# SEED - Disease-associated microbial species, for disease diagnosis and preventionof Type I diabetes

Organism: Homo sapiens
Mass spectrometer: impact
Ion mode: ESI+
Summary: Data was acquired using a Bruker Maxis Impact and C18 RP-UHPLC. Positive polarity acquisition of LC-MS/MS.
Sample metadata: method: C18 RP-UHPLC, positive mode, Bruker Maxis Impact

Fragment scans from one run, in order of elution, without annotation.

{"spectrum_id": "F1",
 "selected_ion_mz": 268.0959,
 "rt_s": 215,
 "ms2": {"98.9750": 32,"107.0487": 100,"116.9853": 19,"125.0592": 16,"149.0955": 12,"158.9962": 14,"159.0808": 12,"177.0065": 10,"191.1065": 12,"207.0323": 12,"209.1168": 20,"225.0425": 21,"249.1453": 18,"266.1447": 10}}

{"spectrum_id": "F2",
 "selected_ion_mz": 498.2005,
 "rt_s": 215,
 "ms2": {"107.0486": 100,"108.0522": 9,"133.0644": 14,"158.9967": 18,"177.0068": 19,"185.0466": 25,"187.1111": 15,"259.0907": 11,"268.0961": 81,"281.1542": 10,"291.0894": 20,"309.1004": 12,"355.1214": 17,"498.2012": 10}}

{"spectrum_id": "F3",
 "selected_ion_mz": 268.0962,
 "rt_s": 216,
 "ms2": {"97.0642": 14,"98.9749": 49,"107.0481": 100,"116.9849": 24,"123.0797": 14,"125.0599": 18,"149.0955": 14,"150.0934": 22,"158.9980": 13,"204.1006": 14,"207.0340": 18,"209.1156": 18,"225.0432": 18,"249.1469": 35}}

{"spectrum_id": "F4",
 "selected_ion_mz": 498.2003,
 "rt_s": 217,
 "ms2": {"107.0488": 100,"133.0649": 24,"181.0496": 13,"185.0460": 13,"187.1105": 21,"247.0835": 14,"268.0968": 46,"281.1544": 14,"283.1529": 19,"291.0877": 13,"301.0958": 14,"355.1238": 12,"495.2545": 32,"496.2589": 12}}

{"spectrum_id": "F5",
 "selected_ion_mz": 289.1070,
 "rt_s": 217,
 "ms2": {"98.9750": 32,"107.0488": 100,"116.9856": 14,"158.9972": 27,"177.0073": 22,"201.0804": 15,"203.0591": 13,"207.0341": 25,"219.0919": 15,"221.0712": 13,"225.0433": 21,"247.0652": 23,"265.0775": 15,"289.1032": 12}}

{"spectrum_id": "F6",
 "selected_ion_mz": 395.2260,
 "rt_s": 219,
 "ms2": {"89.0598": 64,"107.0465": 14,"133.0850": 55,"137.0579": 10,"177.1124": 27,"181.0482": 15,"262.1515": 10,"267.0861": 11,"285.1006": 9,"301.0955": 11,"375.1962": 9,"377.1949": 8,"379.2099": 9,"393.1882": 100}}

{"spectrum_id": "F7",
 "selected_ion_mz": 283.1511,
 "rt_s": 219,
 "ms2": {"93.0696": 8,"95.0490": 6,"95.0855": 5,"105.0332": 29,"105.0691": 7,"107.0480": 6,"123.0791": 5,"179.0025": 6,"197.0105": 8,"215.0230": 14,"257.1038": 5,"281.1351": 6,"281.1736": 10,"283.1520": 100}}

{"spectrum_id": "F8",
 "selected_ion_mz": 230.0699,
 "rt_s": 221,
 "ms2": {"77.0389": 9,"95.0485": 13,"105.0335": 80,"106.0360": 7,"119.0010": 4,"149.0592": 34,"150.0616": 3,"160.9906": 20,"163.0273": 7,"179.0016": 36,"181.0387": 5,"197.0118": 68,"215.0222": 100,"216.0262": 9}}

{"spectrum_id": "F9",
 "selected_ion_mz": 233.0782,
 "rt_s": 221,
 "ms2": {"77.0387": 10,"95.0491": 15,"105.0341": 68,"106.0355": 15,"160.9901": 11,"163.0288": 8,"179.0016": 20,"180.0047": 12,"197.0118": 46,"198.0156": 12,"215.0228": 49,"216.0256": 21,"219.0150": 13,"233.0786": 100}}

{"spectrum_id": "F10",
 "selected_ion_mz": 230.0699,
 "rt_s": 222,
 "ms2": {"77.0386": 7,"95.0490": 11,"105.0330": 74,"106.0359": 5,"119.0013": 4,"149.0590": 34,"150.0614": 4,"160.9904": 17,"163.0275": 9,"179.0012": 37,"181.0387": 5,"197.0117": 66,"215.0223": 100,"216.0255": 5}}

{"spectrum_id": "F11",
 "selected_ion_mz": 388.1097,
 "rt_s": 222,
 "ms2": {"105.0327": 16,"153.0542": 15,"160.9913": 6,"163.0279": 6,"170.0573": 5,"179.0016": 14,"181.0488": 100,"182.0536": 8,"185.0803": 10,"197.0120": 27,"215.0224": 35,"233.0336": 5,"267.0535": 13,"285.0631": 23}}

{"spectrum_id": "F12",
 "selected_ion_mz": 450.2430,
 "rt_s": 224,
 "ms2": {"89.0589": 3,"133.0850": 5,"144.0763": 2,"177.1121": 2,"218.0995": 2,"233.0710": 2,"247.0850": 2,"277.0970": 2,"301.0962": 2,"425.2204": 2,"447.2348": 18,"447.7364": 11,"448.2376": 5,"450.2428": 100}}

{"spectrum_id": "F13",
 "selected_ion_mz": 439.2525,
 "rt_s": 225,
 "ms2": {"89.0591": 18,"133.0850": 23,"144.0755": 5,"177.1117": 9,"181.0497": 6,"229.0745": 6,"231.1016": 5,"233.0784": 24,"247.0858": 18,"285.1166": 8,"301.0969": 6,"419.1997": 5,"436.2386": 7,"437.2494": 100}}

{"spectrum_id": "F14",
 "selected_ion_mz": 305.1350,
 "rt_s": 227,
 "ms2": {"111.0432": 18,"121.1011": 6,"153.1274": 13,"163.1115": 17,"173.0969": 6,"181.1228": 28,"191.1055": 14,"209.1160": 7,"227.1261": 13,"245.0695": 6,"247.0864": 7,"301.0924": 10,"303.1202": 6,"305.1352": 100}}

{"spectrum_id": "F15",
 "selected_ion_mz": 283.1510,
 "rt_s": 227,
 "ms2": {"205.1232": 18,"227.0596": 13,"239.0948": 38,"245.0693": 24,"247.0847": 15,"255.0888": 34,"257.1057": 65,"265.0718": 16,"265.1464": 14,"273.0995": 48,"275.1170": 26,"281.1340": 16,"281.1720": 36,"283.1512": 100}}

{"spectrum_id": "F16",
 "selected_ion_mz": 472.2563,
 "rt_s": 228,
 "ms2": {"89.0589": 3,"133.0848": 4,"144.0763": 2,"177.1108": 3,"243.0894": 1,"261.1015": 2,"275.0799": 3,"277.0959": 2,"301.0943": 2,"469.2486": 17,"469.7485": 11,"470.2520": 4,"470.7512": 1,"472.2564": 100}}

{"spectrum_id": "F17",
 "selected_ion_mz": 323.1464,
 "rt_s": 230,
 "ms2": {"145.0478": 6,"149.0968": 5,"202.1098": 4,"207.1007": 14,"227.0580": 12,"239.0570": 9,"245.0680": 15,"249.1101": 8,"257.0684": 14,"263.0790": 19,"265.1389": 7,"275.0796": 21,"321.1659": 100,"323.1451": 59}}

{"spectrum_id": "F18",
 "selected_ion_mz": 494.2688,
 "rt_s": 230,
 "ms2": {"89.0592": 3,"133.0862": 3,"144.0763": 1,"166.0902": 2,"177.1109": 2,"233.0728": 1,"251.0785": 1,"267.1559": 1,"277.0967": 1,"491.2598": 12,"491.7612": 6,"492.2646": 3,"492.7619": 1,"494.2695": 100}}

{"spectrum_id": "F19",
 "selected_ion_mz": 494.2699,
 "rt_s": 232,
 "ms2": {"89.0594": 3,"133.0839": 4,"177.1123": 2,"181.0477": 2,"221.1381": 2,"233.0714": 2,"251.0801": 2,"267.1550": 3,"311.0826": 2,"491.2607": 13,"491.7603": 7,"492.2261": 2,"492.2651": 5,"494.2693": 100}}

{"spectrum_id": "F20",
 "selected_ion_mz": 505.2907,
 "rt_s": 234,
 "ms2": {"89.0585": 90,"107.0474": 28,"133.0850": 100,"144.0757": 37,"177.1109": 56,"181.0500": 29,"221.1372": 15,"233.0715": 15,"249.1502": 16,"265.1406": 34,"267.1538": 22,"277.1026": 39,"502.2562": 21,"503.2344": 59}}

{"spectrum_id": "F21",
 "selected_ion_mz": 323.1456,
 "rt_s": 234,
 "ms2": {"95.0848": 1,"107.0481": 4,"109.0650": 2,"123.0785": 1,"149.0612": 1,"168.1008": 2,"181.0479": 1,"288.1900": 2,"293.1698": 2,"305.1703": 2,"306.2055": 6,"307.2058": 2,"321.1664": 25,"323.1454": 100}}

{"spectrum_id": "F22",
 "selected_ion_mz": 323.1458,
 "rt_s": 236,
 "ms2": {"107.0469": 5,"209.1143": 2,"241.0753": 3,"255.0870": 3,"259.0856": 9,"273.1023": 2,"277.0958": 8,"281.0683": 3,"288.1934": 2,"299.0786": 5,"306.2025": 4,"317.0907": 5,"321.1671": 16,"323.1458": 100}}

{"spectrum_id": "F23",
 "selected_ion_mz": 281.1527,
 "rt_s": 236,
 "ms2": {"105.0692": 7,"107.0487": 100,"133.0639": 53,"145.0638": 11,"147.0794": 25,"161.0949": 12,"185.0472": 10,"187.1104": 10,"203.0586": 18,"223.0641": 8,"241.0745": 20,"259.0846": 52,"277.0938": 26,"279.1563": 12}}

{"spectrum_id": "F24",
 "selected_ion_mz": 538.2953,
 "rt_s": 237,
 "ms2": {"89.0592": 7,"133.0847": 6,"177.1095": 4,"181.0483": 5,"225.1082": 4,"259.0850": 4,"277.0968": 8,"301.0942": 3,"337.1052": 4,"339.1552": 4,"535.2855": 23,"535.7905": 4,"536.2881": 10,"538.2963": 100}}

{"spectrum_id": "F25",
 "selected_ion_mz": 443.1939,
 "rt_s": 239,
 "ms2": {"223.0642": 4,"241.0736": 19,"259.0847": 72,"260.0891": 8,"277.0952": 100,"278.0998": 12,"295.1049": 8,"440.2376": 4,"440.2647": 3,"441.2090": 9,"441.2402": 10,"443.1971": 12}}

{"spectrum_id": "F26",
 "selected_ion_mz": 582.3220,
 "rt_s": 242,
 "ms2": {"89.0590": 8,"133.0853": 8,"144.0761": 3,"177.1120": 3,"181.0483": 3,"265.1427": 3,"267.1563": 6,"311.1498": 3,"335.1831": 3,"337.1015": 3,"579.3391": 15,"579.8241": 3,"580.3157": 7,"582.3204": 100}}

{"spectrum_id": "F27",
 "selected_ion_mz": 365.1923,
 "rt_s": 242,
 "ms2": {"109.1008": 3,"225.1063": 3,"233.1161": 5,"249.1074": 4,"249.1442": 5,"251.1257": 3,"267.1556": 5,"305.1367": 4,"307.1557": 5,"347.1870": 4,"349.1942": 11,"363.1765": 37,"363.2097": 22,"365.1927": 100}}

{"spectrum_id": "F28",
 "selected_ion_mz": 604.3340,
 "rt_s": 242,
 "ms2": {"89.0592": 2,"133.0846": 4,"144.0767": 2,"166.0898": 2,"177.1112": 2,"181.0506": 1,"188.1018": 1,"221.1372": 1,"335.1808": 1,"349.1952": 1,"601.3256": 7,"601.8277": 4,"602.3309": 2,"604.3348": 100}}

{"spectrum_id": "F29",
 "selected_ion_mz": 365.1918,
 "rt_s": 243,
 "ms2": {"133.1013": 4,"165.0874": 8,"225.1077": 4,"233.1121": 4,"249.1066": 7,"249.1463": 6,"267.1565": 4,"305.1353": 5,"307.1480": 6,"347.1837": 4,"349.1969": 13,"363.1761": 48,"363.2129": 15,"365.1923": 100}}

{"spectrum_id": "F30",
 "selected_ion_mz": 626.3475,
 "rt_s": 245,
 "ms2": {"89.0590": 2,"133.0857": 3,"144.0783": 2,"166.0904": 2,"337.1030": 2,"349.1947": 2,"541.0043": 4,"559.0152": 2,"623.0294": 42,"623.3403": 7,"623.8367": 4,"624.0313": 11,"624.3402": 3,"626.3474": 100}}

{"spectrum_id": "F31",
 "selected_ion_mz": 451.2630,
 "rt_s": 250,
 "ms2": {"125.0960": 3,"126.0525": 4,"227.1296": 3,"251.1239": 3,"309.1341": 3,"335.1458": 6,"335.1769": 4,"431.2344": 4,"433.2224": 6,"433.2543": 10,"435.2689": 5,"449.2162": 29,"449.2483": 53,"451.2631": 100}}

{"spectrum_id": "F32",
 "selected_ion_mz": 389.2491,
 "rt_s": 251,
 "ms2": {"107.0491": 1,"125.0952": 2,"167.0691": 2,"185.0827": 1,"189.1120": 2,"227.1284": 3,"235.0913": 3,"245.1346": 2,"247.0842": 3,"251.1247": 1,"333.1663": 1,"387.1763": 3,"387.2359": 2,"389.2488": 100}}

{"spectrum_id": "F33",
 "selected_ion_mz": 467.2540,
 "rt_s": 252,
 "ms2": {"151.0741": 8,"251.1225": 6,"274.1769": 7,"292.1899": 12,"351.1761": 10,"407.2028": 7,"447.2049": 7,"447.2325": 11,"449.2451": 12,"464.2607": 11,"464.2935": 9,"465.2455": 95,"465.2765": 60,"467.2596": 100}}

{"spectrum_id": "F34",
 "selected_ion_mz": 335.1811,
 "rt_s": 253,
 "ms2": {"149.0590": 1,"151.0396": 1,"181.0514": 1,"195.0981": 1,"215.0608": 1,"247.0837": 1,"253.0768": 1,"258.9629": 1,"271.0832": 1,"289.0944": 2,"317.1697": 1,"333.1661": 4,"333.2029": 1,"335.1811": 100}}

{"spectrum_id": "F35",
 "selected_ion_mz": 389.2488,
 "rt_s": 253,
 "ms2": {"125.0960": 2,"153.0898": 2,"167.0707": 4,"181.0489": 4,"235.0916": 4,"247.0825": 4,"251.0888": 2,"251.1217": 4,"289.0996": 3,"333.1663": 2,"373.1982": 4,"387.1775": 6,"387.2345": 16,"389.2495": 100}}

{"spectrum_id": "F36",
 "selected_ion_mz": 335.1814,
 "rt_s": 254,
 "ms2": {"107.0842": 1,"149.0603": 1,"151.0407": 1,"247.0829": 1,"258.9619": 1,"271.0842": 2,"289.0944": 2,"290.0996": 1,"333.1663": 4,"333.2047": 1,"335.1816": 100}}

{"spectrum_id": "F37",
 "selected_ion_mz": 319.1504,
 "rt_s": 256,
 "ms2": {"95.0843": 7,"119.0836": 8,"125.0594": 8,"133.0977": 10,"147.1148": 8,"189.0446": 7,"203.0681": 100,"204.0730": 11,"217.0817": 8,"245.0756": 18,"259.0903": 8,"261.1086": 11,"317.1315": 18,"319.1501": 61}}

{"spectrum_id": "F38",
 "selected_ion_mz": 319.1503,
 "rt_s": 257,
 "ms2": {"97.0651": 6,"119.0847": 8,"125.0583": 6,"127.0761": 6,"133.0282": 9,"147.1157": 9,"199.0714": 7,"201.0424": 7,"203.0673": 100,"204.0709": 6,"245.0745": 25,"317.1384": 8,"317.1705": 10,"319.1514": 34}}

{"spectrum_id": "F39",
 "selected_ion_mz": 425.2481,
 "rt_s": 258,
 "ms2": {"151.0748": 6,"197.0789": 7,"209.0768": 8,"211.0923": 5,"213.1095": 6,"245.1384": 6,"251.1730": 10,"253.1046": 8,"267.1189": 9,"307.1513": 7,"351.2140": 16,"422.2288": 13,"423.2344": 100,"425.2501": 83}}

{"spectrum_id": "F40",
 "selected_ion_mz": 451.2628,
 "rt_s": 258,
 "ms2": {"139.0746": 3,"209.0782": 4,"245.1360": 3,"251.1238": 8,"335.1435": 5,"335.1820": 8,"393.1810": 3,"393.2252": 4,"431.2337": 4,"433.2165": 3,"433.2502": 10,"448.2350": 5,"449.2484": 72,"451.2628": 100}}

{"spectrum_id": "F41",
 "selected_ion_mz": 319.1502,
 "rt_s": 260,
 "ms2": {"99.0434": 30,"123.0446": 24,"133.0273": 20,"147.1181": 20,"149.0581": 25,"193.0995": 18,"203.0639": 40,"217.0707": 18,"229.0737": 30,"245.0716": 29,"261.1071": 20,"317.1355": 22,"317.1711": 45,"319.1488": 100}}

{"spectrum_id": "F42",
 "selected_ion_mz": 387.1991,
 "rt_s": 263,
 "ms2": {"83.0862": 78,"95.0830": 44,"97.0649": 43,"97.0996": 51,"107.0850": 52,"109.1006": 52,"123.0814": 42,"125.0578": 77,"125.0954": 90,"149.0937": 60,"217.1401": 52,"227.1276": 67,"263.0770": 71,"385.2172": 100}}

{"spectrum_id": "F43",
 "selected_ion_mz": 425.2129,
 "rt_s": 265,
 "ms2": {"209.0781": 6,"231.0529": 5,"245.0687": 5,"247.0835": 5,"249.0642": 4,"263.0785": 7,"269.1729": 4,"287.1159": 4,"351.2106": 10,"367.1785": 4,"422.2566": 10,"423.1988": 39,"423.2316": 42,"425.2123": 100}}

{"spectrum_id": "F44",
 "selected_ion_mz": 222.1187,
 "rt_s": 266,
 "ms2": {"98.9746": 31,"131.0017": 89,"141.0226": 28,"149.0122": 100,"155.0355": 29,"167.0234": 33,"171.0312": 25,"174.9826": 28,"181.0542": 27,"195.0713": 26,"199.0649": 31,"203.0572": 27,"213.0766": 54,"217.0745": 66}}

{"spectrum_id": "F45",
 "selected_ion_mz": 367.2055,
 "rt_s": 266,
 "ms2": {"109.1007": 3,"151.1105": 5,"229.0743": 3,"247.0852": 4,"251.0950": 3,"269.1049": 5,"277.2167": 5,"287.1148": 7,"307.1885": 4,"349.1690": 6,"365.1365": 5,"365.1920": 21,"365.2280": 17,"367.2070": 100}}

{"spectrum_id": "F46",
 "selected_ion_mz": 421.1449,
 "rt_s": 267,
 "ms2": {"149.1299": 2,"213.1140": 2,"222.1192": 3,"229.0689": 2,"269.1047": 2,"269.1730": 4,"287.1134": 2,"335.1802": 2,"351.1836": 2,"369.1913": 2,"387.2042": 3,"418.2259": 2,"419.2379": 27,"421.1451": 100}}

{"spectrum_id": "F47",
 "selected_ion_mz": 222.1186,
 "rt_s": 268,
 "ms2": {"98.9747": 34,"110.9760": 19,"128.9838": 38,"130.9999": 88,"137.0263": 20,"149.0105": 100,"155.0376": 27,"167.0223": 45,"185.0447": 21,"193.0341": 23,"199.0604": 35,"203.0581": 26,"213.0785": 70,"217.0741": 55}}

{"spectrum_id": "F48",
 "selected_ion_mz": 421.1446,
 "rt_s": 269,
 "ms2": {"109.1002": 3,"125.0957": 2,"155.1059": 2,"173.1168": 2,"222.1175": 2,"229.0682": 2,"229.1447": 3,"247.0842": 2,"269.1736": 3,"277.2132": 2,"287.1148": 2,"335.1784": 3,"419.2382": 36,"421.1448": 100}}

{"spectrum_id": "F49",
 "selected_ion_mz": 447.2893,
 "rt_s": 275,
 "ms2": {"123.0790": 2,"125.0950": 2,"189.1115": 2,"197.0109": 1,"215.0223": 3,"227.1270": 5,"245.1384": 2,"251.1244": 2,"261.1086": 2,"309.1693": 1,"335.1796": 4,"445.2180": 5,"445.2543": 3,"447.2898": 100}}

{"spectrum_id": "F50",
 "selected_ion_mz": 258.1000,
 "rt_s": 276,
 "ms2": {"105.0326": 61,"160.9902": 16,"163.0740": 16,"178.9999": 37,"189.0416": 5,"191.0596": 5,"197.0106": 56,"215.0216": 100,"216.0237": 7,"227.0556": 6,"231.0526": 6,"233.0302": 9,"234.9507": 7,"245.0672": 7}}

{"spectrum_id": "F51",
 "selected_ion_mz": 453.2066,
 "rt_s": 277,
 "ms2": {"209.0777": 4,"231.0521": 2,"245.0689": 4,"249.0645": 3,"251.1246": 3,"263.0774": 4,"291.1530": 2,"301.0949": 2,"309.1650": 4,"335.1795": 4,"433.2521": 4,"450.2514": 4,"451.2631": 38,"453.2067": 100}}

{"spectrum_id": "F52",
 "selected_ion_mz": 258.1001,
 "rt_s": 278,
 "ms2": {"95.0468": 9,"105.0331": 88,"106.0367": 10,"115.0058": 8,"160.9913": 18,"163.0741": 65,"179.0011": 38,"197.0114": 87,"198.9959": 7,"215.0214": 100,"231.0514": 10,"233.0312": 11,"234.9515": 12,"245.0700": 13}}

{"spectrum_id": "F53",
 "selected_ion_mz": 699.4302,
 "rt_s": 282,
 "ms2": {"247.0838": 6,"351.1823": 4,"353.2276": 15,"354.2299": 3,"367.2028": 8,"369.1931": 100,"370.1969": 21,"371.1988": 5,"385.1867": 4,"387.2032": 88,"388.2062": 19,"699.4293": 14}}

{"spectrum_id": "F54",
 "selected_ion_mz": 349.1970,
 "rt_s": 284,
 "ms2": {"95.0853": 10,"121.1001": 11,"123.0796": 7,"139.1104": 6,"145.0993": 6,"155.1052": 8,"229.0730": 10,"245.0687": 8,"247.0843": 25,"267.1190": 6,"333.1993": 9,"347.1430": 10,"347.1811": 58,"349.1969": 100}}

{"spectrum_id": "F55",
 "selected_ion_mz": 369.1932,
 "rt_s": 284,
 "ms2": {"119.0846": 17,"123.0799": 16,"149.0580": 29,"151.1121": 16,"217.0745": 15,"229.0735": 30,"231.0909": 18,"245.0700": 15,"247.0845": 77,"251.1230": 20,"305.1273": 20,"351.1805": 41,"367.2075": 100,"369.1963": 67}}

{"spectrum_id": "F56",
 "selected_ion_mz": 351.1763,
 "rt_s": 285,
 "ms2": {"133.1002": 2,"149.0951": 2,"151.1081": 2,"227.1242": 2,"245.0672": 4,"247.0807": 2,"263.0787": 5,"287.1189": 2,"291.1880": 2,"305.1259": 3,"319.1071": 2,"349.1629": 9,"349.1967": 32,"351.1761": 100}}

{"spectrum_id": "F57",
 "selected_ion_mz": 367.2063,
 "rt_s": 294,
 "ms2": {"93.0699": 8,"109.1000": 6,"229.0715": 15,"247.0842": 26,"267.0897": 12,"269.1081": 6,"277.2136": 7,"285.1001": 28,"287.1118": 8,"351.1834": 8,"365.1371": 18,"365.1899": 52,"365.2267": 34,"367.2064": 100}}

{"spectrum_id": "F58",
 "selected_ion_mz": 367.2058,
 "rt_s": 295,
 "ms2": {"93.0690": 9,"95.0854": 9,"229.0751": 22,"245.0678": 11,"247.0835": 54,"267.0889": 16,"273.0968": 8,"285.0991": 42,"307.1884": 8,"349.1973": 10,"365.1339": 16,"365.1934": 41,"365.2244": 42,"367.2067": 100}}

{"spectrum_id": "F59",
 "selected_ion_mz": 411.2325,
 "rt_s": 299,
 "ms2": {"229.0744": 16,"247.0840": 36,"267.0890": 17,"283.1507": 7,"285.0984": 62,"297.1293": 10,"303.1096": 9,"351.1800": 7,"369.1928": 7,"387.2029": 10,"408.2392": 11,"409.2189": 26,"409.2522": 64,"411.2314": 100}}

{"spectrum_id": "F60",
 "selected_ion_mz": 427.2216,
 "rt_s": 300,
 "ms2": {"149.0562": 10,"229.0726": 27,"245.0683": 7,"247.0843": 64,"263.0791": 9,"267.0886": 10,"285.0999": 37,"367.1765": 7,"369.1925": 14,"385.1876": 7,"387.2035": 19,"425.2161": 15,"425.2475": 25,"427.2270": 100}}
